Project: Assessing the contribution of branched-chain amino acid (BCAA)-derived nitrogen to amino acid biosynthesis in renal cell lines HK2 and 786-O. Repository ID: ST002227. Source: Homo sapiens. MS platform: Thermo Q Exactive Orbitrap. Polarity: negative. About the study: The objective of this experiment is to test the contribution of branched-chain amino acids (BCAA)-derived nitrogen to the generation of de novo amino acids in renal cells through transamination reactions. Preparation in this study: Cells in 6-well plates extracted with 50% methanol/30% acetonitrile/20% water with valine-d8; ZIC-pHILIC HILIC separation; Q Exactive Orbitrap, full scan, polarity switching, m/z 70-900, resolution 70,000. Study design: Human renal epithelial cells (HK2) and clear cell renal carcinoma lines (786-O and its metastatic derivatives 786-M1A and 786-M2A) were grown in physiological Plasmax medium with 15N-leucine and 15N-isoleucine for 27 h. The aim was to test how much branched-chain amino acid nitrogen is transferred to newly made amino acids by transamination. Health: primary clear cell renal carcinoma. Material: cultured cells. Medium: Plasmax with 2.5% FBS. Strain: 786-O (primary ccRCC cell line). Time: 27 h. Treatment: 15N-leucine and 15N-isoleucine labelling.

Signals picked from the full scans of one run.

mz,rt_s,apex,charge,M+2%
76.970,270,2.4e5,-,-
304.052,270,2.2e5,-,-
155.071,270,5.9e4,-,-
131.090,271,2.4e5,-,-
214.070,271,1.1e5,-,-
146.965,272,5.9e5,-,-
116.928,272,5.7e5,-,-
95.980,272,3.4e5,-,-
94.993,272,7.8e4,-,-
96.984,272,6.2e4,-,-
138.019,274,6.2e5,-,-
105.936,276,6.1e5,-,-
129.092,276,4.4e5,-,-
80.917,276,1.7e5,-,-
194.905,278,8.3e5,-,-
125.900,278,2.6e5,-,-
311.168,278,4.8e4,-,-
302.116,280,6.2e4,-,-
301.119,281,5.6e4,-,-
322.008,283,1.8e5,1,-
233.021,284,1.1e5,-,-
113.035,284,5.6e4,-,-
188.035,285,1.3e5,-,-
85.029,286,2.2e5,-,-
272.882,286,2.0e5,-,-
232.025,286,7.8e4,-,-
319.076,286,7.2e4,-,-
157.025,288,9.7e4,-,-
100.040,288,6.6e4,-,-
125.900,289,2.4e5,-,-
130.095,289,4.9e4,-,-
273.882,289,4.8e4,-,-
219.143,295,5.0e4,-,-
129.092,297,4.7e5,-,-
215.022,297,2.0e5,-,-
78.919,298,1.3e5,-,-
173.957,299,4.4e5,-,-
103.999,299,4.2e5,-,-
130.087,299,2.9e5,-,-
125.900,299,2.5e5,-,-
151.025,299,2.3e5,-,-
476.984,299,7.6e4,-,-
350.859,299,5.1e4,-,-
154.947,301,7.8e5,-,-
105.936,301,6.4e5,-,-
283.077,301,1.3e5,-,-
203.071,301,7.3e4,-,-
331.028,302,2.3e5,-,-
226.067,302,1.0e5,-,-
117.055,302,5.9e4,-,-
183.015,302,4.8e4,-,-
121.029,303,7.2e5,-,-
265.056,303,2.6e5,1,-
76.970,303,2.4e5,-,-
429.153,303,1.7e5,1,-
473.117,303,9.5e4,-,-
451.135,303,8.7e4,1,-
579.081,303,6.9e4,-,-
288.059,305,1.8e5,-,-
116.050,305,1.4e5,-,-
204.079,305,6.7e4,-,-
147.029,305,5.2e4,-,-
219.186,306,9.3e4,-,-
513.109,306,7.6e4,-,-
542.956,306,6.1e4,-,-
225.064,307,7.9e5,-,-
135.970,307,1.7e5,-,-
377.047,307,1.7e5,1,-
155.946,307,8.8e4,-,-
149.045,307,7.9e4,-,-
292.891,307,6.5e4,-,-
203.074,307,6.1e4,-,-
138.019,308,6.5e5,-,-
436.992,308,1.5e5,-,-
94.993,308,6.0e4,-,-
371.020,310,1.7e5,-,-
219.206,310,5.0e4,-,-
180.033,311,7.7e4,-,-
90.971,314,2.9e5,-,-
125.900,314,2.5e5,-,-
138.019,317,6.0e5,-,-
105.019,319,1.5e5,-,-
154.947,322,6.3e5,-,-
167.851,322,5.0e5,-,-
78.919,322,4.3e5,-,-
146.082,324,7.4e4,-,-
194.939,324,5.2e4,-,-
80.916,325,5.8e5,-,-
124.121,325,1.9e5,-,-
224.762,326,3.1e5,-,-
102.056,326,2.2e5,-,-
268.923,326,6.5e4,-,-
121.029,328,6.9e5,-,-
167.851,328,6.9e5,-,-
138.019,328,5.8e5,-,-
142.917,328,3.6e5,-,-
117.068,328,2.2e5,-,-
220.766,328,1.7e5,-,-
167.057,328,1.1e5,-,-
251.779,328,9.8e4,-,-
